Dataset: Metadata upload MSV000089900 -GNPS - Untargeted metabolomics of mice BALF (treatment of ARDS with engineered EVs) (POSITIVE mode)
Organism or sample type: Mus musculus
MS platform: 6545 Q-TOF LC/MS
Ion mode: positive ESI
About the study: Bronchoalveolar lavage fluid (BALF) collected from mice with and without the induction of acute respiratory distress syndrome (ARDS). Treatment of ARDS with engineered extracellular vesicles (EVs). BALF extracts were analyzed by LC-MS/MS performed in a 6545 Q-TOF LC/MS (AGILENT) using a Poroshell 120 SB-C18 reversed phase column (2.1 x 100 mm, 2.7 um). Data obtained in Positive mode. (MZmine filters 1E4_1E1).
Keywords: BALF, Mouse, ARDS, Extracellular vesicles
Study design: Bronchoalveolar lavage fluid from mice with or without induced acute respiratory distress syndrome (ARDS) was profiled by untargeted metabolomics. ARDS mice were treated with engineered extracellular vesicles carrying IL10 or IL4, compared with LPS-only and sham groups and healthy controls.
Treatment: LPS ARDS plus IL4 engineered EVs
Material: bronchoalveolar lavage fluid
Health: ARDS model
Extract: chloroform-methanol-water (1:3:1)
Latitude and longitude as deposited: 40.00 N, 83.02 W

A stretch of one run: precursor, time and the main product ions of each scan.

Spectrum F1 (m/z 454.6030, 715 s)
1) 89.0593|100
2) 133.0845|64
3) 155.0993|31
4) 162.9877|23
5) 168.0842|20
6) 177.1121|19
7) 188.1092|38
8) 210.1185|71
9) 214.1190|47
10) 221.1366|36
11) 243.1515|19
12) 265.1649|41
13) 280.1543|18
14) 327.0953|27
15) 345.8724|29
16) 425.5010|19
17) 439.9264|50
18) 440.2587|51
19) 444.9033|27
20) 447.9426|97
21) 448.2781|37
22) 449.2633|26

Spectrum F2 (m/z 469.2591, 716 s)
1) 348.1756|1
2) 453.2389|1
3) 462.2438|1
4) 469.2593|100

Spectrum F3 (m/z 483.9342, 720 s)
1) 188.1028|1
2) 254.1458|1
3) 286.8213|1
4) 448.9219|1
5) 477.2706|1
6) 483.9334|100

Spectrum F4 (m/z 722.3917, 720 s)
1) 531.9784|1
2) 620.8542|1
3) 666.2521|1
4) 690.3792|1
5) 690.5711|1
6) 691.3896|1
7) 692.4178|1
8) 692.9180|2
9) 695.9944|1
10) 699.7566|1
11) 700.3818|2
12) 702.0930|1
13) 702.7310|1
14) 707.7648|1
15) 708.6799|1
16) 711.4686|1
17) 714.8470|1
18) 716.4960|1
19) 720.5995|1
20) 720.6901|2
21) 720.7738|1
22) 722.3908|100

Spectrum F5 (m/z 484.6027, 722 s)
1) 67.0162|24
2) 73.0668|12
3) 80.0545|10
4) 87.0453|12
5) 89.0610|100
6) 102.0654|19
7) 111.0407|29
8) 124.0830|12
9) 126.0663|11
10) 133.0849|40
11) 144.0774|14
12) 151.0297|7
13) 151.0547|7
14) 177.1095|16
15) 193.0345|12
16) 222.1157|9
17) 261.1336|7
18) 265.1607|7
19) 322.1335|6
20) 393.2070|7
21) 437.2340|7
22) 467.2585|8

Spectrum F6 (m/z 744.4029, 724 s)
1) 237.1481|1
2) 670.3994|1
3) 707.8014|1
4) 713.0618|1
5) 714.4379|2
6) 714.9360|1
7) 714.9716|1
8) 721.3420|1
9) 722.3866|5
10) 722.5622|2
11) 722.9530|1
12) 726.3000|1
13) 732.3865|1
14) 735.3802|1
15) 738.8969|1
16) 739.3915|1
17) 739.5510|1
18) 741.2577|2
19) 742.7854|3
20) 742.8739|1
21) 744.4025|100

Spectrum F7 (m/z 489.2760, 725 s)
1) 64.0050|1
2) 89.0607|2
3) 133.0858|2
4) 171.8277|1
5) 175.0878|1
6) 177.1113|1
7) 380.8922|1
8) 439.2477|1
9) 454.2485|1
10) 454.8568|1
11) 469.2813|2
12) 482.9485|1
13) 484.2880|2
14) 489.2771|100

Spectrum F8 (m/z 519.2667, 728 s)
1) 233.0673|1
2) 298.6720|2
3) 449.2535|1
4) 465.2736|1
5) 503.9308|24
6) 504.0376|1
7) 504.2634|15
8) 504.5897|11
9) 519.2664|100

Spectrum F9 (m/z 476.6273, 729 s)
1) 89.0593|9
2) 102.0665|20
3) 124.0809|20
4) 133.0862|27
5) 155.0959|9
6) 177.1142|38
7) 199.1266|12
8) 221.1408|100
9) 243.1521|66
10) 265.1666|45
11) 277.8878|8
12) 279.8443|20
13) 280.1809|17
14) 287.1807|32
15) 309.1923|40
16) 309.6886|10
17) 331.2076|10
18) 353.2242|10
19) 354.2224|14
20) 375.2304|16
21) 419.7195|9
22) 441.2675|12

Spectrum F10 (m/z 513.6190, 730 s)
1) 89.0601|2
2) 90.0653|1
3) 111.0427|7
4) 119.9410|1
5) 131.0700|1
6) 133.0555|2
7) 133.0838|1
8) 175.0500|1
9) 177.1160|1
10) 195.0618|2
11) 221.1140|2
12) 243.1211|2
13) 287.7337|1
14) 473.6509|1
15) 493.8882|1
16) 495.0921|1
17) 498.5970|1
18) 501.9222|2
19) 501.9449|2
20) 513.6184|100

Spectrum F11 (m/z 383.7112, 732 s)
1) 73.0271|1
2) 133.0833|2
3) 144.0797|2
4) 263.1415|1
5) 276.1453|1
6) 313.1695|3
7) 379.7186|1
8) 379.9566|2
9) 380.1018|1
10) 380.2130|2
11) 380.2747|1
12) 380.6794|1
13) 381.7531|2
14) 383.7105|100

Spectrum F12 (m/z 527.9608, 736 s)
1) 89.0597|1
2) 345.8772|1
3) 508.1993|1
4) 527.9617|100

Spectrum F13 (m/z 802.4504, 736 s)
1) 728.0777|1
2) 751.6265|1
3) 780.4362|1
4) 796.4539|1
5) 799.6119|1
6) 800.0604|2
7) 800.2877|1
8) 800.7474|1
9) 802.4555|100

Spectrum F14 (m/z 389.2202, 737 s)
1) 87.0406|1
2) 89.0597|2
3) 133.0878|2
4) 146.1008|2
5) 175.0899|3
6) 195.1197|1
7) 219.1067|2
8) 221.1390|3
9) 233.7627|1
10) 243.1501|1
11) 248.7994|3
12) 263.1351|2
13) 277.8175|1
14) 278.1495|2
15) 351.8508|2
16) 378.2188|3
17) 381.1866|1
18) 384.9720|1
19) 385.2314|3
20) 389.2217|100

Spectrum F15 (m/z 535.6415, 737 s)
1) 89.0609|2
2) 133.0859|1
3) 166.0897|1
4) 177.1126|1
5) 232.1303|1
6) 254.1431|1
7) 279.8202|1
8) 520.9543|1
9) 535.6428|100

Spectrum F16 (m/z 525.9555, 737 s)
1) 177.1106|1
2) 199.1274|2
3) 221.1183|1
4) 221.1363|1
5) 265.1692|3
6) 266.1565|1
7) 309.1853|1
8) 485.2944|1
9) 505.9754|1
10) 506.0187|1
11) 506.3098|2
12) 506.6521|2
13) 520.6534|4
14) 520.9882|3
15) 525.9547|100

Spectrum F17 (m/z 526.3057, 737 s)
1) 67.0156|4
2) 73.0296|13
3) 80.0550|10
4) 87.0424|10
5) 89.0602|100
6) 102.0678|20
7) 124.0808|7
8) 133.0860|47
9) 144.0776|10
10) 146.0950|4
11) 166.0898|7
12) 177.1131|16
13) 188.1035|4
14) 221.1416|6

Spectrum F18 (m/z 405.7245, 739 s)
1) 89.0605|2
2) 214.1125|3
3) 232.1250|1
4) 258.1281|3
5) 278.1490|2
6) 284.1369|1
7) 291.1508|1
8) 331.1978|1
9) 335.1910|3
10) 374.2445|2
11) 382.9258|3
12) 393.4163|1
13) 405.7266|100

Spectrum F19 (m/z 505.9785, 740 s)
1) 80.0523|1
2) 89.0580|1
3) 133.0868|4
4) 155.0985|1
5) 177.1147|1
6) 181.1244|1
7) 199.1263|2
8) 221.1356|4
9) 243.1498|2
10) 265.1689|3
11) 287.1796|2
12) 287.6828|1
13) 309.1992|2
14) 375.7227|1
15) 419.2608|1
16) 441.2728|1
17) 441.8381|1
18) 491.7556|1
19) 505.9787|100

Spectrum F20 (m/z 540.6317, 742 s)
1) 73.0293|1
2) 117.0913|1
3) 155.1010|2
4) 221.1386|1
5) 358.9063|1
6) 396.1673|2
7) 481.1652|1
8) 505.5973|1
9) 505.9885|1
10) 520.6504|1
11) 520.9778|2
12) 521.3136|2
13) 525.9500|1
14) 534.9373|1
15) 535.3268|5
16) 535.6569|1
17) 540.6303|100

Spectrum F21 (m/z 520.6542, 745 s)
1) 89.0595|1
2) 102.0670|1
3) 133.0861|1
4) 175.0952|1
5) 177.1122|1
6) 178.1200|1
7) 199.1238|2
8) 221.1346|1
9) 221.2610|1
10) 243.1534|3
11) 265.1725|1
12) 266.1661|1
13) 287.1763|2
14) 353.2220|2
15) 398.2420|1
16) 485.3032|1
17) 520.6531|100

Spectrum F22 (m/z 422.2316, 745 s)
1) 89.0595|1
2) 155.0980|1
3) 176.0879|1
4) 177.1109|3
5) 221.1434|2
6) 229.9469|1
7) 243.1505|2
8) 248.7996|3
9) 263.1368|1
10) 264.1455|2
11) 292.8264|1
12) 301.1558|3
13) 329.6544|2
14) 406.4752|3
15) 411.2097|2
16) 416.7191|1
17) 417.4762|2
18) 417.7293|5
19) 418.7353|2
20) 422.2331|100

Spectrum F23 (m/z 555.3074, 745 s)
1) 58.0437|2
2) 89.0605|2
3) 177.1133|2
4) 221.1398|1
5) 257.7986|1
6) 257.8214|2
7) 265.1704|2
8) 287.1789|2
9) 375.2012|1
10) 418.4125|1
11) 420.3220|1
12) 429.2307|2
13) 465.9012|1
14) 471.8063|1
15) 483.2139|2
16) 535.3306|2
17) 535.6603|4
18) 541.3212|1
19) 550.0015|4
20) 550.3377|2
21) 553.3679|1
22) 555.3077|100

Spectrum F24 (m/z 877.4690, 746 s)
1) 692.4081|1
2) 794.4486|2
3) 820.9532|1
4) 824.3631|1
5) 842.6556|3
6) 845.4839|1
7) 845.9860|1
8) 846.9779|1
9) 853.9193|1
10) 854.4607|8
11) 854.9657|10
12) 855.4678|2
13) 855.5779|1
14) 867.9645|2
15) 868.4499|2
16) 869.7297|2
17) 871.2167|1
18) 871.7350|1
19) 874.4054|1
20) 874.9003|3
21) 875.8071|2
22) 877.4683|100

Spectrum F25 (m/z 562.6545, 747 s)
1) 131.0611|2
2) 133.0861|1
3) 166.0916|2
4) 265.1689|1
5) 284.1377|1
6) 336.8510|2
7) 351.1808|1
8) 366.2216|1
9) 439.2550|1
10) 439.9770|1
11) 513.4674|1
12) 527.6542|1
13) 533.9767|1
14) 542.6629|2
15) 543.3220|1
16) 547.9480|1
17) 562.6538|100

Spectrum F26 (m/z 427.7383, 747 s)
1) 133.0869|1
2) 179.1259|1
3) 199.1216|1
4) 219.1127|2
5) 233.7885|1
6) 254.1423|1
7) 308.1518|1
8) 324.1744|2
9) 335.6776|2
10) 357.1957|2
11) 379.7190|2
12) 381.2000|1
13) 406.2371|1
14) 412.9803|2
15) 413.2536|1
16) 413.4828|1
17) 416.4698|1
18) 423.7501|2
19) 423.9913|2
20) 424.2593|3
21) 427.7366|100

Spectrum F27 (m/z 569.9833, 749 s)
1) 89.0591|1
2) 133.0811|2
3) 210.1135|3
4) 221.1417|1
5) 254.1375|1
6) 276.1601|2
7) 287.1760|2
8) 316.7127|1
9) 537.8301|1
10) 550.0070|1
11) 550.1445|2
12) 550.3350|3
13) 555.6033|2
14) 564.6651|3
15) 565.0122|1
16) 569.9825|100

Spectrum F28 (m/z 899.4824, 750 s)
1) 819.6436|1
2) 844.9960|2
3) 852.9385|2
4) 853.0287|1
5) 862.0649|2
6) 869.4933|2
7) 871.2690|2
8) 876.4758|6
9) 876.5445|1
10) 876.9749|4
11) 877.4688|1
12) 880.0032|1
13) 885.5616|2
14) 887.6525|2
15) 896.4786|2
16) 897.3325|2
17) 897.4651|1
18) 899.4805|100

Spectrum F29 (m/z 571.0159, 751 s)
1) 89.0587|5
2) 133.0874|10
3) 166.0905|3
4) 177.1122|6
5) 199.1273|3
6) 221.1416|6
7) 243.1534|2
8) 265.1644|3
9) 276.1510|3
10) 279.8412|2
11) 331.2488|2
12) 337.0158|2
13) 357.9430|3
14) 539.4058|2
15) 550.3268|2
16) 564.6570|4
17) 565.0009|3
18) 565.3430|4
19) 565.6831|2
20) 566.0009|2
21) 568.2903|3
22) 571.0155|100

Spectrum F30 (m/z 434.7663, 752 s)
1) 73.0269|1
2) 89.0596|4
3) 124.0824|1
4) 133.0857|5
5) 155.0991|2
6) 177.1114|4
7) 199.1255|4
8) 221.1397|7
9) 232.1286|1
10) 243.1510|4
11) 250.8221|1
12) 265.1411|1
13) 279.8432|3
14) 280.1714|1
15) 287.8340|1
16) 309.6933|1
17) 353.2143|2
18) 364.2179|1
19) 367.8904|2
20) 424.5011|1
21) 430.2433|1
22) 434.7679|100

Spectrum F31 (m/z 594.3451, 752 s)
1) 89.0616|2
2) 133.0844|2
3) 144.0817|1
4) 177.1133|1
5) 276.1546|1
6) 309.1651|1
7) 347.1446|1
8) 515.2917|1
9) 558.6459|1
10) 558.9867|1
11) 563.4141|1
12) 580.0060|1
13) 587.3318|1
14) 594.3442|100

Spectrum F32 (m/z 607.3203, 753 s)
1) 60.0787|1
2) 499.9504|1
3) 584.5907|2
4) 584.6235|1
5) 586.0076|1
6) 586.6801|4
7) 586.7099|2
8) 587.0206|1
9) 587.3472|3
10) 591.6532|1
11) 591.9832|11
12) 592.3197|11
13) 592.6526|4
14) 594.3480|2
15) 600.4586|3
16) 600.9647|1
17) 601.3445|2
18) 605.0993|1
19) 607.3217|100

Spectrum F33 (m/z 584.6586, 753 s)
1) 177.1091|2
2) 188.1026|1
3) 492.2776|1
4) 544.7330|1
5) 551.0070|1
6) 552.0481|1
7) 564.6752|1
8) 565.0101|3
9) 579.3307|3
10) 584.6566|100

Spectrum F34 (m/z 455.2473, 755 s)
1) 67.0160|4
2) 73.0261|3
3) 73.0639|6
4) 89.0609|21
5) 90.0596|3
6) 91.0653|3
7) 102.0670|7
8) 111.0414|7
9) 117.0900|3
10) 118.0523|4
11) 124.0809|4
12) 129.0405|3
13) 133.0872|15
14) 144.0775|9
15) 188.0978|5
16) 210.1157|7
17) 214.1059|5
18) 233.0701|3
19) 285.1266|2
20) 433.4847|2
21) 445.2378|3
22) 455.2463|100

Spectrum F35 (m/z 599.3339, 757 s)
1) 89.0605|1
2) 133.0837|1
3) 221.1395|1
4) 243.1492|2
5) 287.1784|2
6) 370.7297|1
7) 402.9116|1
8) 485.3129|1
9) 538.3329|1
10) 579.3254|1
11) 579.6613|2
12) 579.6882|2
13) 580.0002|2
14) 580.3506|1
15) 584.6564|1
16) 591.9745|1
17) 593.0240|1
18) 593.3284|1
19) 594.0142|1
20) 594.3410|2
21) 594.6752|2
22) 599.3333|100

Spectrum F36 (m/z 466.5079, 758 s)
1) 87.0465|7
2) 89.0598|12
3) 111.0460|4
4) 131.0629|4
5) 133.0841|14
6) 144.0755|8
7) 174.0685|4
8) 188.0992|4
9) 188.1110|3
10) 189.1006|3
11) 196.0856|9
12) 210.1093|4
13) 221.1365|4
14) 233.0697|5
15) 240.1064|3
16) 262.1286|3
17) 284.1393|4
18) 367.4429|4
19) 392.9286|3
20) 438.2318|4
21) 455.2366|4
22) 466.5038|100

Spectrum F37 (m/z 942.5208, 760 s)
1) 746.2307|1
2) 853.2184|1
3) 895.4457|1
4) 910.5124|1
5) 911.0121|1
6) 920.5023|1
7) 924.9151|2
8) 926.3500|1
9) 934.9935|2
10) 936.5905|1
11) 938.8777|2
12) 940.7733|2
13) 942.5219|100

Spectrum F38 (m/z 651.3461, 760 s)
1) 233.0690|8
2) 547.9517|5
3) 621.3328|11
4) 621.6707|7
5) 621.9999|5
6) 636.0099|100
7) 636.3455|71
8) 636.6763|45
9) 637.0137|14

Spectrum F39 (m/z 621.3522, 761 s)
1) 89.0608|3
2) 133.0831|1
3) 307.1737|2
4) 395.9012|1
5) 435.0133|1
6) 549.7939|1
7) 569.4423|1
8) 592.3326|1
9) 594.6929|1
10) 599.3270|1
11) 599.6579|1
12) 601.3387|1
13) 601.6815|2
14) 606.6567|5
15) 606.9926|2
16) 610.7799|2
17) 614.6607|2
18) 615.3512|1
19) 618.5784|1
20) 621.3530|100

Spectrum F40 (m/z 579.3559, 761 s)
1) 89.0579|1
2) 132.0734|1
3) 133.0842|2
4) 134.0889|1
5) 176.0996|1
6) 177.1080|2
7) 199.1232|4
8) 221.1354|3
9) 243.1538|2
10) 287.1762|3
11) 330.1981|2
12) 354.2231|1
13) 374.2193|1
14) 397.6811|1
15) 397.7468|2
16) 409.1528|1
17) 463.2748|2
18) 485.3036|2
19) 529.3160|1
20) 536.4766|1
21) 579.3544|100

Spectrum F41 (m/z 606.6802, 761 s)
1) 67.0527|2
2) 131.0595|4
3) 133.0881|5
4) 144.0777|4
5) 177.1112|2
6) 210.1153|1
7) 233.7873|2
8) 261.1200|4
9) 276.1572|3
10) 471.7886|1
11) 490.9242|1
12) 538.0175|2
13) 564.1411|4
14) 572.3222|3
15) 592.3535|1
16) 594.8265|1
17) 603.7840|1
18) 606.6779|100

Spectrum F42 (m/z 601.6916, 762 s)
1) 73.0308|1
2) 89.0570|1
3) 102.0634|1
4) 124.0741|1
5) 133.0864|1
6) 139.0762|1
7) 144.0797|2
8) 146.0993|2
9) 177.1139|1
10) 188.1011|1
11) 199.1284|2
12) 266.1680|1
13) 298.1724|1
14) 309.1921|2
15) 361.2137|1
16) 518.8210|1
17) 521.9660|2
18) 522.3077|2
19) 540.8107|1
20) 578.1597|1
21) 601.6916|100

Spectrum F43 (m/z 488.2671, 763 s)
1) 133.0870|1
2) 208.0966|2
3) 278.1377|1
4) 302.6767|1
5) 321.8386|1
6) 436.2596|1
7) 437.2355|1
8) 472.2612|1
9) 473.2653|3
10) 473.5344|2
11) 473.7848|1
12) 474.9943|1
13) 476.2535|1
14) 476.9878|1
15) 477.2410|1
16) 477.4224|1
17) 477.5230|2
18) 479.2529|2
19) 482.7536|1
20) 484.2810|1
21) 484.5339|1
22) 488.2664|100

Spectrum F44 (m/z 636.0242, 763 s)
1) 81.0360|2
2) 89.0595|2
3) 133.0856|2
4) 146.0930|2
5) 219.1125|2
6) 394.2111|2
7) 586.6905|2
8) 607.0286|2
9) 614.3367|3
10) 614.6713|2
11) 616.0244|6
12) 616.3632|3
13) 617.0367|2
14) 621.3326|3
15) 621.6718|2
16) 622.3882|3
17) 629.6589|2
18) 630.4547|2
19) 631.3704|3
20) 631.6256|3
21) 634.4484|2
22) 636.0262|100

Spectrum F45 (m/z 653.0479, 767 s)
1) 89.0598|1
2) 90.0629|1
3) 131.0696|1
4) 133.0840|1
5) 144.0787|1
6) 177.1108|1
7) 188.1079|1
8) 254.1401|1
9) 265.1378|1
10) 280.1507|1
11) 367.8694|1
12) 493.2784|1
13) 543.9710|1
14) 603.3474|1
15) 611.3306|1
16) 617.6935|1
17) 637.0042|1
18) 637.3469|1
19) 638.9328|1
20) 641.9807|2
21) 647.0505|2
22) 653.0472|100

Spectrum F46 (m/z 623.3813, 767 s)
1) 89.0614|1
2) 131.0659|1
3) 133.0831|1
4) 177.1135|2
5) 188.1039|2
6) 199.1272|2
7) 221.1340|3
8) 243.1526|2
9) 244.1566|1
10) 265.1674|1
11) 309.1840|1
12) 351.2052|1
13) 354.2206|1
14) 397.2420|3
15) 485.2842|2
16) 519.4863|1
17) 573.8438|1
18) 595.8641|1
19) 609.9084|1
20) 623.3810|100

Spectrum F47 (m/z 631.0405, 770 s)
1) 89.0585|4
2) 133.0846|4
3) 177.1163|1
4) 221.1371|1
5) 243.1192|1
6) 276.1567|1
7) 287.1507|2
8) 296.1935|2
9) 297.1626|4
10) 298.1995|1
11) 353.2198|2
12) 397.2401|1
13) 474.2755|1
14) 479.2419|1
15) 485.2897|1
16) 549.3043|1
17) 559.0763|1
18) 601.3557|1
19) 624.6987|4
20) 631.0411|100

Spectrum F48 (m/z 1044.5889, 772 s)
1) 427.2780|2
2) 701.3549|1
3) 779.7655|1
4) 822.4953|1
5) 991.5497|1
6) 1036.0393|1
7) 1042.2469|1
8) 1044.5913|100

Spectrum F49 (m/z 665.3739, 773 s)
1) 199.1249|2
2) 221.1403|2
3) 232.1338|2
4) 549.8053|2
5) 601.0170|3
6) 625.6660|3
7) 635.5203|1
8) 638.6105|2
9) 644.6906|1
10) 645.3739|5
11) 645.7162|2
12) 650.6869|4
13) 651.0175|3
14) 654.8441|4
15) 656.6592|3
16) 658.6464|2
17) 660.5673|4
18) 661.5283|2
19) 662.9767|5
20) 663.5964|4
21) 663.8245|5
22) 665.3745|100

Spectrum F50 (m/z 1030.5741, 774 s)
1) 506.7626|1
2) 972.6688|2
3) 998.5714|1
4) 1001.0730|1
5) 1008.5479|1
6) 1021.5624|1
7) 1026.2518|1
8) 1028.5184|3
9) 1030.5719|100

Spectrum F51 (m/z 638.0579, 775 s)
1) 89.0588|4
2) 124.0821|4
3) 199.1261|4
4) 243.1495|3
5) 265.1680|5
6) 288.1826|3
7) 338.8762|4
8) 375.2356|3
9) 441.2718|4
10) 441.7739|4
11) 442.2667|2
12) 463.2831|4
13) 524.1001|5
14) 548.0098|3
15) 551.8329|2
16) 588.5048|5
17) 595.8302|2
18) 610.5574|5
19) 630.5722|5
20) 632.9898|5
21) 634.1576|5
22) 638.0550|100

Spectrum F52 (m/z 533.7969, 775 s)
1) 73.0263|2
2) 89.0614|6
3) 111.0420|3
4) 144.0761|2
5) 166.0851|3
6) 175.0526|2
7) 195.0576|2
8) 217.0927|2
9) 232.1195|2
10) 247.8962|2
11) 271.1373|3
12) 419.0378|2
13) 450.5378|2
14) 504.2673|2
15) 510.5234|2
16) 512.0295|2
17) 514.2750|3
18) 522.2830|2
19) 523.0379|3
20) 523.3191|2
21) 525.5171|2
22) 533.7975|100

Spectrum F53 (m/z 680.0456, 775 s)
1) 89.0624|2
2) 130.1175|3
3) 133.0820|1
4) 210.1216|3
5) 227.1304|1
6) 307.1527|1
7) 536.6780|2
8) 571.6988|1
9) 613.7041|2
10) 653.5614|4
11) 656.3262|2
12) 658.0296|3
13) 658.3707|9
14) 658.6998|3
15) 665.3631|4
16) 666.3566|1
17) 675.3768|4
18) 677.7095|3
19) 678.0895|4
20) 678.2078|4
21) 678.4957|4
22) 680.0471|100

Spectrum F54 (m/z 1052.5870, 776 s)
1) 81.0340|2
2) 470.2342|2
3) 563.6097|1
4) 705.8280|1
5) 847.2990|1
6) 937.5924|1
7) 967.2195|3
8) 969.4738|1
9) 1006.6556|1
10) 1017.2350|1
11) 1023.8932|1
12) 1029.8405|1
13) 1030.5588|1
14) 1043.5548|2
15) 1044.0504|1
16) 1044.5739|1
17) 1046.0710|3
18) 1048.1428|1
19) 1049.3806|3
20) 1050.1134|1
21) 1050.8721|1
22) 1052.5863|100

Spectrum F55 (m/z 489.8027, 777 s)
1) 87.0425|2
2) 89.0602|3
3) 133.0852|3
4) 175.0910|2
5) 177.1149|4
6) 199.1227|3
7) 221.1394|10
8) 243.1513|2
9) 265.1648|1
10) 287.1868|3
11) 309.1933|11
12) 323.8687|6
13) 353.7160|3
14) 397.2375|2
15) 398.0822|1
16) 411.9169|2
17) 419.2587|3
18) 451.9258|1
19) 455.9361|1
20) 464.6665|1
21) 486.4005|3
22) 489.8018|100

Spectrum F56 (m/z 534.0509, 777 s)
1) 67.0162|9
2) 73.0647|4
3) 80.0557|2
4) 89.0610|19
5) 111.0439|4
6) 124.0803|4
7) 133.0859|16
8) 137.0586|2
9) 144.0769|6
10) 146.0943|6
11) 166.0919|6
12) 167.0868|2
13) 177.1115|3
14) 186.0546|3
15) 207.7866|3
16) 221.1365|2
17) 233.1320|2
18) 394.2157|2
19) 481.2585|2
20) 501.2762|3
21) 521.7735|2
22) 534.0488|100

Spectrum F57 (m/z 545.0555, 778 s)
1) 87.0437|1
2) 89.0594|3
3) 102.0677|2
4) 111.0419|2
5) 133.0877|2
6) 177.1079|2
7) 221.1382|1
8) 240.1107|1
9) 354.7081|1
10) 372.1931|1
11) 433.4643|1
12) 459.0212|1
13) 500.1617|1
14) 522.7745|2
15) 523.2842|3
16) 528.0461|2
17) 533.7922|2
18) 533.8200|2
19) 534.5463|2
20) 536.5256|1
21) 539.5452|1
22) 545.0560|100

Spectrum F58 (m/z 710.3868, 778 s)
1) 89.0613|2
2) 232.1281|1
3) 471.2850|4
4) 548.4804|2
5) 549.2894|2
6) 572.0043|4
7) 584.3660|4
8) 607.4707|3
9) 662.2408|4
10) 667.2901|2
11) 670.9702|2
12) 678.9861|3
13) 694.7120|13
14) 695.0450|21
15) 695.3967|4
16) 695.7121|5
17) 703.3835|3
18) 704.5718|4
19) 705.0393|4
20) 706.6001|4
21) 708.6199|2
22) 710.3874|100

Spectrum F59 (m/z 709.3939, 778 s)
1) 221.1334|1
2) 233.0660|1
3) 499.0535|4
4) 576.5711|2
5) 602.7637|1
6) 637.5776|3
7) 684.3912|2
8) 686.5570|2
9) 688.0526|4
10) 688.7120|2
11) 689.4171|1
12) 689.7457|1
13) 691.6175|3
14) 694.3727|2
15) 694.7086|8
16) 695.0423|2
17) 698.8396|4
18) 703.5949|4
19) 703.6841|1
20) 705.7457|2
21) 707.3031|4
22) 709.3935|100

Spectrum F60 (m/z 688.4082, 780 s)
1) 89.0606|10
2) 133.0854|3
3) 254.1359|3
4) 435.2162|2
5) 576.6707|6
6) 587.8977|4
7) 606.3507|2
8) 620.4091|2
9) 624.7557|6
10) 667.3798|3
11) 667.6952|3
12) 667.7191|2
13) 679.1990|6
14) 680.0527|5
15) 682.3922|3
16) 683.0012|3
17) 685.2285|2
18) 686.0814|6
19) 686.7209|9
20) 686.8302|2
21) 686.8621|2
22) 688.4063|100
